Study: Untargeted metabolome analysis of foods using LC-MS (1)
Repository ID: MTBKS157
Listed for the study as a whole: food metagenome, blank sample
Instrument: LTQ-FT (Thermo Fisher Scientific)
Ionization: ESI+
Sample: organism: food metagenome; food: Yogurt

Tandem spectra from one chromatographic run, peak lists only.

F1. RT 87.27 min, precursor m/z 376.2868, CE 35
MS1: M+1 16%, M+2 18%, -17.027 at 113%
152.9256 0.030
169.0738 0.062
181.1635 0.064
235.1769 0.052
261.7297 0.044
309.0558 0.057
316.0981 0.075
327.1897 0.191
330.0458 0.082
332.9384 0.041
334.2560 0.090
341.2459 1.000
345.2084 0.053
359.1789 0.227

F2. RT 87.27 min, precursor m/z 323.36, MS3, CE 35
139.0375 0.217
165.1985 0.134
169.1574 0.331
183.0506 0.564
196.9135 0.158
211.1674 0.108
217.0960 0.124
223.2085 0.171
225.2738 0.174
245.4193 0.130
247.2143 0.118
277.1742 0.104
281.3937 0.115
305.3465 1.000

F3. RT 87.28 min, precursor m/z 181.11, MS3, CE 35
71.0791 0.030
80.8979 0.026
83.1049 0.018
95.0435 0.059
99.0343 0.025
106.9720 0.069
121.0242 0.030
123.0746 0.039
125.0253 0.025
134.9339 0.025
137.0437 0.020
139.1443 0.040
163.1133 1.000

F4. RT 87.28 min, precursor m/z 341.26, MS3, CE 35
107.0376 0.083
132.9998 0.394
173.0242 0.204
177.2118 0.134
186.9320 0.197
215.0439 0.104
217.3364 0.176
233.0082 0.298
233.6452 0.236
247.4579 0.170
251.3810 0.388
273.4985 0.202
283.0679 0.124
323.3510 1.000

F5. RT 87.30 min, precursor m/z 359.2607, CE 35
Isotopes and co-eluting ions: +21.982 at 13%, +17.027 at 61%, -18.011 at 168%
138.8863 0.018
157.1184 0.018
169.1670 0.027
171.0190 0.035
208.1443 0.036
232.8506 0.019
247.1922 0.049
251.2950 0.276
269.1599 0.012
287.3114 0.017
312.3829 0.010
314.1214 0.022
341.3232 1.000
350.0305 0.042

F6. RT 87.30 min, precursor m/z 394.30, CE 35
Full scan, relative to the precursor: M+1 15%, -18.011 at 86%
123.0130 0.478
220.1967 0.174
247.2887 0.450
257.1575 0.309
285.1171 0.181
295.2241 0.185
297.2742 0.270
341.3504 1.000
352.9924 0.207
358.6657 0.338
363.3239 0.211
375.4238 0.556
376.2641 0.949
377.3768 0.301

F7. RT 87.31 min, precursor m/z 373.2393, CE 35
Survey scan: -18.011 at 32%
146.9890 0.049
171.0894 0.046
181.1308 0.033
194.9597 0.035
255.2878 0.052
261.0840 0.037
279.2430 0.143
281.1528 0.139
310.0266 0.039
339.1110 0.048
341.3375 0.065
343.0141 0.033
354.2812 0.082
355.2442 1.000

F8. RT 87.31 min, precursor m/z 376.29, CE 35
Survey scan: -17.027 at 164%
227.0507 0.094
281.9897 0.059
285.9734 0.068
299.0956 0.120
317.3481 0.102
327.2648 0.301
334.0635 0.127
335.1010 0.259
341.1653 1.000
343.0139 0.052
344.9331 0.227
348.3622 0.066
358.4163 0.427
359.2861 0.208

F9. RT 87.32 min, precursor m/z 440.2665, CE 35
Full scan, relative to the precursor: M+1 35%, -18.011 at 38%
189.2328 0.061
191.1630 0.119
221.9765 0.103
295.3177 0.053
339.4159 0.065
346.2434 0.095
353.3948 0.132
402.1643 0.073
404.0403 0.048
405.1239 0.147
419.1093 0.083
422.0482 1.000
423.0226 0.153
424.3023 0.048

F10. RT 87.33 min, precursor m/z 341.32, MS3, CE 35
109.1264 0.093
132.8181 0.046
134.9992 0.112
145.1427 0.040
172.9679 0.080
174.9860 0.066
187.1013 0.059
233.2223 0.216
247.1472 0.125
251.3396 0.462
271.0762 0.066
305.3578 0.041
313.3279 0.114
323.3691 1.000

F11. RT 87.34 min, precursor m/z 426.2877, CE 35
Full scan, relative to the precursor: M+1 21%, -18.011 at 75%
246.1679 0.058
269.1997 0.033
332.0295 0.118
339.3288 0.044
352.9112 0.069
365.2368 0.121
366.2977 0.085
367.0148 0.046
377.3195 0.043
380.1103 0.089
389.9296 0.155
390.6584 0.176
407.7113 0.396
408.4121 1.000

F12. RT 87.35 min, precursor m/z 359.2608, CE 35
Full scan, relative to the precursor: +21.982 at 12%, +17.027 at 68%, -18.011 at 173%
121.0612 0.027
143.0479 0.010
191.1721 0.017
219.2367 0.016
233.2513 0.016
239.0847 0.012
247.2106 0.030
251.2676 0.212
265.2777 0.135
313.1477 0.017
315.3196 0.012
321.0140 0.017
341.2312 1.000

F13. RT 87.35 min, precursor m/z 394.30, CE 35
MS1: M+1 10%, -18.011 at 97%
158.9124 0.116
169.0265 0.120
182.9422 0.315
187.1248 0.307
236.1665 0.319
285.0139 0.410
291.2678 0.162
292.2551 0.177
313.0377 0.120
334.3725 0.288
341.2073 1.000
347.8633 0.212
353.2606 0.742
357.8474 0.171

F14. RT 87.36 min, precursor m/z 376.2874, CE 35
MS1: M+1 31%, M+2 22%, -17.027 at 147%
186.9529 0.061
225.2583 0.073
245.0171 0.063
249.0216 0.063
251.2482 0.085
278.1895 0.046
309.1456 0.060
317.1341 0.047
327.2554 0.219
335.2729 0.309
341.3035 1.000
345.2284 0.201
357.9484 0.074
359.0767 0.502

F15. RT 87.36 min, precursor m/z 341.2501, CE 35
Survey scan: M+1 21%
123.0723 0.015
137.0648 0.018
175.1182 0.011
198.8951 0.017
215.2363 0.017
243.0953 0.080
249.1530 0.026
265.2232 0.010
294.2123 0.020
297.3017 0.019
301.0894 0.033
307.1730 0.049
307.8085 0.026
325.2215 1.000

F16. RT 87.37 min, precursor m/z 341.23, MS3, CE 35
145.1478 0.151
149.1716 0.233
159.0282 0.236
173.1329 0.130
175.2454 0.137
187.0334 0.232
219.2066 0.152
233.2335 0.376
235.1139 0.099
247.1929 0.111
251.3411 0.596
297.9988 0.079
299.0671 0.174
323.3354 1.000

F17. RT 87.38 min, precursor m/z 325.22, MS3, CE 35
117.0442 0.059
129.1669 0.050
169.0654 0.081
171.1923 0.045
199.2210 0.064
203.2396 0.073
213.1885 0.030
243.0262 0.048
245.0315 0.045
247.3206 0.417
249.2864 0.103
283.3222 0.109
289.2987 0.064
307.2989 1.000

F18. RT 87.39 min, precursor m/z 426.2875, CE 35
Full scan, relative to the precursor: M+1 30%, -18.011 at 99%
274.1725 0.135
284.1249 0.076
310.2874 0.070
327.1877 0.080
337.8394 0.140
342.1385 0.075
373.0973 0.063
380.1438 0.148
385.1863 0.063
390.4780 0.136
391.3324 0.091
407.3838 0.179
408.1955 1.000
409.3248 0.201

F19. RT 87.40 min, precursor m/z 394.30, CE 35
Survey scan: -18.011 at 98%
120.9581 0.285
144.8788 0.103
149.1814 0.388
173.1642 0.076
201.1947 0.240
226.8679 0.057
242.9562 0.066
282.0589 0.195
332.3987 0.121
345.1082 0.498
376.3346 1.000
377.7242 0.104

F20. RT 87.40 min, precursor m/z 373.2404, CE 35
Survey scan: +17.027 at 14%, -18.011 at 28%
147.0277 0.149
193.0222 0.423
203.2299 0.400
265.1501 0.038
271.0037 0.316
279.2856 0.132
295.1807 0.208
324.1735 0.192
354.3152 0.118
355.3225 1.000

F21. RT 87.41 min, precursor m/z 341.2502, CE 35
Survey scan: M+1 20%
165.1337 0.011
176.9987 0.013
183.0742 0.012
243.0750 0.091
261.3228 0.011
282.2365 0.012
299.1577 0.013
301.2336 0.047
307.2943 0.071
324.3151 0.027
325.2831 1.000
326.1899 0.012

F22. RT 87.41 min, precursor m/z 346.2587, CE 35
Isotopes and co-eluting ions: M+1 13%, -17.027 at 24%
150.8855 0.164
211.1012 0.179
236.9981 0.160
251.2672 0.188
257.1882 0.328
269.2454 0.179
275.2927 0.266
279.3041 0.701
293.1768 0.917
296.8719 0.157
310.3704 0.347
314.9519 0.847
328.2490 1.000
329.0783 0.333

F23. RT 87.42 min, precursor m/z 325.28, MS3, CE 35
123.3522 0.027
132.9610 0.111
156.8990 0.062
169.1313 0.033
184.9522 0.028
243.2291 0.033
247.2783 0.058
249.0542 0.070
261.4454 0.068
267.6327 0.061
283.3991 0.055
297.1811 0.089
305.1867 0.033
307.2663 1.000

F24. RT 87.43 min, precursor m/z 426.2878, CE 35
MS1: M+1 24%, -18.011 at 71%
134.9168 0.104
161.0686 0.075
281.1664 0.093
305.0481 0.112
353.9937 0.113
355.6728 0.085
357.2164 0.168
367.3444 0.078
381.3449 0.088
391.2688 0.158
403.2723 0.146
406.3590 0.127
408.0933 1.000
409.3020 0.396

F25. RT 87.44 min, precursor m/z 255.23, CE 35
109.0517 0.018
130.0338 0.055
135.1476 0.020
143.0275 0.029
157.1012 0.063
167.2025 0.027
170.9534 0.063
181.0352 0.037
185.0333 0.041
195.0483 0.022
197.1666 0.045
198.9494 0.067
219.2154 0.263
237.1265 1.000

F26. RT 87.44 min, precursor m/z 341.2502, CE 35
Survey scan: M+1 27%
123.0725 0.017
213.0648 0.014
215.1320 0.036
243.2937 0.070
249.1868 0.034
268.9182 0.012
293.0958 0.014
295.1386 0.017
307.2324 0.047
315.3285 0.015
324.2393 0.047
325.3351 1.000
326.2727 0.014
332.7920 0.013

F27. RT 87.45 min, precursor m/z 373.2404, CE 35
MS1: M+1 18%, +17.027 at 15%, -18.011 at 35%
147.0945 0.034
173.1479 0.064
179.0588 0.034
244.2843 0.033
270.9188 0.061
279.3022 0.195
284.8078 0.055
289.0365 0.045
322.1211 0.033
324.2674 0.047
329.0681 0.053
345.4070 0.100
355.1910 1.000
356.1310 0.103

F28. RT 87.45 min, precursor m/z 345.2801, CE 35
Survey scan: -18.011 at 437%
136.9767 0.126
191.0300 0.102
197.0064 0.224
235.0303 0.111
238.9832 0.109
251.3073 0.309
257.3214 0.152
261.2079 0.143
279.3337 0.271
293.2798 0.259
310.3735 0.442
311.2201 0.102
328.2010 1.000
329.0884 0.346

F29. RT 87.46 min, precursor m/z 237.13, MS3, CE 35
96.9412 0.065
99.1047 0.074
106.9309 0.037
109.0966 0.041
111.2154 0.030
123.1553 0.054
135.0585 0.060
149.2887 0.042
153.1103 0.069
161.1973 0.068
163.0580 0.034
167.1494 0.044
201.5020 0.062
219.2738 1.000

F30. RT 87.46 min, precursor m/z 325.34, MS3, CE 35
142.7165 0.109
152.9705 0.327
157.1862 0.153
185.1070 0.278
207.2881 0.188
229.3781 0.144
247.4030 0.862
249.2112 0.764
297.3907 0.100
307.2566 1.000
315.1963 0.599

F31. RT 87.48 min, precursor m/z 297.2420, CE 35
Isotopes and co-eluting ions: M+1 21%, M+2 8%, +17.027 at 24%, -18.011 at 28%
153.1205 0.018
183.0176 0.043
195.2400 0.031
197.0142 0.042
203.2383 0.019
211.1258 0.019
221.1130 0.015
224.9690 0.037
239.1174 0.122
251.1747 0.014
253.1378 0.020
255.3079 0.024
261.2458 0.023
279.1828 1.000

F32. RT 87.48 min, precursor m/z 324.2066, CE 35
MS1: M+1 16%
184.1842 0.011
211.9693 0.042
268.1586 1.000
306.3218 0.023

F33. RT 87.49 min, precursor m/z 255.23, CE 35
106.9727 0.034
126.9800 0.025
130.1569 0.032
132.9599 0.018
156.9169 0.024
163.0428 0.113
177.0271 0.044
185.0686 0.080
197.1119 0.039
201.1087 0.015
208.8810 0.028
219.0048 0.247
227.1641 0.090
237.0930 1.000

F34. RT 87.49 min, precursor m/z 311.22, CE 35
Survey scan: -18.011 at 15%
139.0164 0.052
189.0784 0.038
196.9360 0.038
211.0156 0.041
212.8938 0.032
237.0298 0.021
239.2861 0.028
253.0470 0.094
257.3036 0.063
263.2126 0.033
265.0367 0.026
275.3134 0.136
293.2415 1.000
303.6741 0.030

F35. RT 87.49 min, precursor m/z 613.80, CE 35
301.1057 0.156
328.2132 0.163
359.0383 0.186
399.9036 0.150
421.0701 0.146
433.5174 0.175
476.2567 0.377
499.2836 0.163
509.2028 0.163
572.5231 0.388
577.6656 0.602
579.3392 0.204
586.9255 0.328
595.6544 1.000

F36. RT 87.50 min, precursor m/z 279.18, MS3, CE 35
96.9632 0.276
118.8985 0.145
123.6019 0.176
147.2319 0.252
149.1811 0.142
160.9188 0.194
175.1064 0.123
183.1450 0.268
187.2405 0.233
203.0266 0.178
221.1643 0.360
237.1705 0.237
243.1627 0.340
261.3310 1.000

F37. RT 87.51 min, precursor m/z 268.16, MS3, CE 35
166.0387 0.010
184.0095 0.011
212.0563 1.000
252.2264 0.079

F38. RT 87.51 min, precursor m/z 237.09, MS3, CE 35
95.0881 0.058
121.0438 0.034
123.1102 0.070
137.2716 0.032
148.8503 0.064
163.2430 0.072
167.1117 0.039
177.1591 0.095
179.2209 0.160
194.8258 0.026
201.2791 0.103
209.1757 0.081
218.6071 0.035
219.2605 1.000

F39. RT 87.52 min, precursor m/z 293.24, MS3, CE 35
139.0307 0.137
155.0274 0.254
183.1718 0.097
188.3783 0.133
191.2513 0.359
209.3289 0.484
233.3961 0.252
235.1714 0.150
237.1100 0.132
247.1225 0.217
249.3730 0.130
251.1641 0.311
257.3584 0.281
275.2050 1.000

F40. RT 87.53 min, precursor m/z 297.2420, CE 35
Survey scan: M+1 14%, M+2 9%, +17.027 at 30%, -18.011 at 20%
95.0467 0.014
138.9417 0.017
183.0983 0.023
190.9455 0.012
197.1712 0.028
211.0830 0.038
221.2083 0.016
225.1769 0.018
237.1574 0.020
239.0923 0.072
251.0595 0.035
255.1035 0.023
261.1812 0.062
279.2617 1.000

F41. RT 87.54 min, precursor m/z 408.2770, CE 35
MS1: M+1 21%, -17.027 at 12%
123.0254 0.123
183.1231 0.214
189.1645 0.111
215.1765 0.261
241.2271 0.053
283.2383 0.130
291.2959 0.109
323.2308 0.057
341.2567 0.080
344.8714 0.127
359.1827 0.057
372.9896 0.201
390.4239 1.000
391.2050 0.169

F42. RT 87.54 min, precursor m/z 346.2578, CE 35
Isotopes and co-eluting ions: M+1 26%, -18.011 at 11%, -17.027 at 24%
154.9982 0.182
163.0211 0.237
216.9719 0.216
227.2124 0.361
235.2163 0.213
269.0221 0.308
275.1615 0.725
279.2942 0.365
293.2807 0.238
310.2391 0.988
315.0569 0.276
327.1836 0.325
328.2845 1.000
329.2168 0.547

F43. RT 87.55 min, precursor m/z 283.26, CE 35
93.0701 0.041
94.9523 0.057
96.8727 0.037
109.1082 0.048
114.9313 0.042
129.0441 0.041
149.1580 0.059
177.0992 0.038
194.8476 0.051
223.0746 0.047
225.0669 0.188
239.2071 0.039
247.1851 0.427
265.2392 1.000

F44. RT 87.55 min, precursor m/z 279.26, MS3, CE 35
94.9976 0.139
135.1129 0.123
151.1816 0.136
160.9567 0.125
169.0231 0.151
183.1652 0.176
187.1560 0.215
201.1982 0.121
203.2831 0.177
217.1566 0.130
221.1298 0.337
237.2517 0.360
243.1718 0.402
261.3263 1.000

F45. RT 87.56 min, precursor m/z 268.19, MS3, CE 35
149.1857 0.014
212.0635 1.000
252.1732 0.103

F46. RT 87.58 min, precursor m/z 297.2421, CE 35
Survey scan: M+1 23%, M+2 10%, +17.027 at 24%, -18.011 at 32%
138.9764 0.018
152.9616 0.019
169.0058 0.025
194.9963 0.016
197.0293 0.048
211.0287 0.046
221.1165 0.024
225.2648 0.034
237.2290 0.033
239.2556 0.068
251.1413 0.019
255.1380 0.022
261.1534 0.036
279.2787 1.000

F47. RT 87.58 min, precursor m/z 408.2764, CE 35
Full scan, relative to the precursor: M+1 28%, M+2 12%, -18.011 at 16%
182.8314 0.169
228.8820 0.272
243.8756 0.150
249.2717 0.268
252.1099 0.205
343.1707 0.355
358.8660 0.224
360.2663 0.130
366.2831 0.261
371.0127 0.174
376.8714 0.290
390.3650 1.000
391.0792 0.483
392.3217 0.106

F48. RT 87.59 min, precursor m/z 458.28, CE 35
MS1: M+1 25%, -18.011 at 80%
197.1883 0.061
319.1309 0.128
331.2605 0.048
366.1573 0.026
368.6736 0.242
377.1541 0.130
391.2910 0.062
394.9521 0.082
398.1881 0.031
412.4492 0.379
423.3692 0.296
426.6584 0.028
440.2279 1.000
441.4490 0.183

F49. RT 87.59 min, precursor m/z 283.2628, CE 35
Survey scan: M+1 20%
101.0157 0.120
135.1405 0.254
149.0236 0.175
151.1640 0.102
164.9769 0.126
183.0574 0.124
199.2417 0.082
212.9833 0.187
220.9723 0.075
223.0948 0.249
225.1154 0.411
236.9659 0.163
239.1840 0.143
247.2556 1.000

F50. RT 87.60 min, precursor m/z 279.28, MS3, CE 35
119.2082 0.208
155.0331 0.253
161.2334 0.165
164.9935 0.203
168.8958 0.184
171.0878 0.225
179.1370 0.178
182.8137 0.446
203.3002 0.358
209.2307 0.234
221.0364 0.705
237.0905 0.225
243.2194 0.316
261.2680 1.000

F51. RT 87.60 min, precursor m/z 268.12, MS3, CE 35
121.2242 0.012
128.6189 0.016
212.0762 1.000
224.3059 0.013
225.3841 0.011
252.0715 0.070

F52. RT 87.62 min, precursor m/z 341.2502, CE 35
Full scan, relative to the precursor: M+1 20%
134.9832 0.027
151.1344 0.022
157.0855 0.019
169.2000 0.037
172.9501 0.061
187.0368 0.071
211.1688 0.045
231.1985 0.028
233.2910 0.017
247.2032 0.122
295.2822 0.023
305.3492 0.037
313.2976 0.035
323.2579 1.000

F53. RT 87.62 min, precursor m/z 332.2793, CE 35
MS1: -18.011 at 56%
113.9805 0.071
212.1631 0.097
213.0659 0.132
227.9985 0.160
246.1341 0.283
253.0187 0.199
254.8484 0.274
258.3119 0.090
279.2694 0.721
283.2130 0.430
286.2245 0.110
297.2154 0.475
301.2921 0.097
315.1099 1.000

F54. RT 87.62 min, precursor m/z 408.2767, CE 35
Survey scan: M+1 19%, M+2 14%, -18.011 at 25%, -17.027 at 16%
150.9512 0.464
165.0790 0.464
171.1442 0.419
207.9833 0.398
243.0883 0.346
327.2581 0.366
337.2152 0.356
341.1726 0.349
343.2103 0.728
359.0023 0.564
362.3094 0.626
377.3391 0.404
390.6924 1.000
391.3219 0.338

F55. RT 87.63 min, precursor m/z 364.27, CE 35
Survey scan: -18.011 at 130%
151.8612 0.156
203.1247 0.312
253.2176 0.136
279.2757 0.100
305.1444 1.000
315.1326 0.175
323.2894 0.131
328.9825 0.326
332.8785 0.232
334.0515 0.141
336.3538 0.203
341.0494 0.113
346.2073 0.837
347.1879 0.824

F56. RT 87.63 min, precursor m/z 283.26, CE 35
80.9747 0.034
97.1364 0.061
101.0233 0.046
111.0546 0.046
121.0062 0.047
123.1488 0.035
134.9934 0.104
165.2069 0.029
168.9613 0.051
213.0620 0.035
225.1070 0.109
241.2617 0.045
247.2813 0.372
265.2326 1.000

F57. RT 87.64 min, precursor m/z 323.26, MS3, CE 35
162.9894 0.085
164.8687 0.072
168.9695 0.171
183.1873 0.793
197.1115 0.353
211.0630 0.097
245.2352 0.092
247.9191 0.071
254.9123 0.076
277.0702 0.104
283.3618 0.071
295.2354 0.148
303.4695 0.077
305.2600 1.000

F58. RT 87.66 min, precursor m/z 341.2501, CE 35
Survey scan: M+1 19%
120.9607 0.019
135.0134 0.036
156.8158 0.058
163.1362 0.019
168.9086 0.021
183.1678 0.023
201.2134 0.022
223.2534 0.016
247.1854 0.074
259.1982 0.034
299.2394 0.078
305.3187 0.045
323.2773 1.000
339.0830 0.024

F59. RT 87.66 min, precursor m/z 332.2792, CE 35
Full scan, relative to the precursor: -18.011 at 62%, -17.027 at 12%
156.8516 0.189
193.0596 0.158
194.9798 0.113
209.1200 0.121
227.0910 0.523
235.1648 0.152
255.1020 0.147
279.3514 0.565
282.9212 0.332
289.3607 0.125
297.2534 0.409
314.0196 0.317
315.2550 1.000
322.7051 0.393

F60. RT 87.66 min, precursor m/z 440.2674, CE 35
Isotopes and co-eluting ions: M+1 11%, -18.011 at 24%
149.0497 0.156
174.9084 0.107
183.0709 0.142
323.2817 0.179
345.9128 0.244
355.7017 0.122
358.9460 0.133
386.9523 0.230
395.9858 0.165
397.3421 0.256
403.8063 0.346
404.9247 0.351
409.3555 0.218
421.9571 1.000
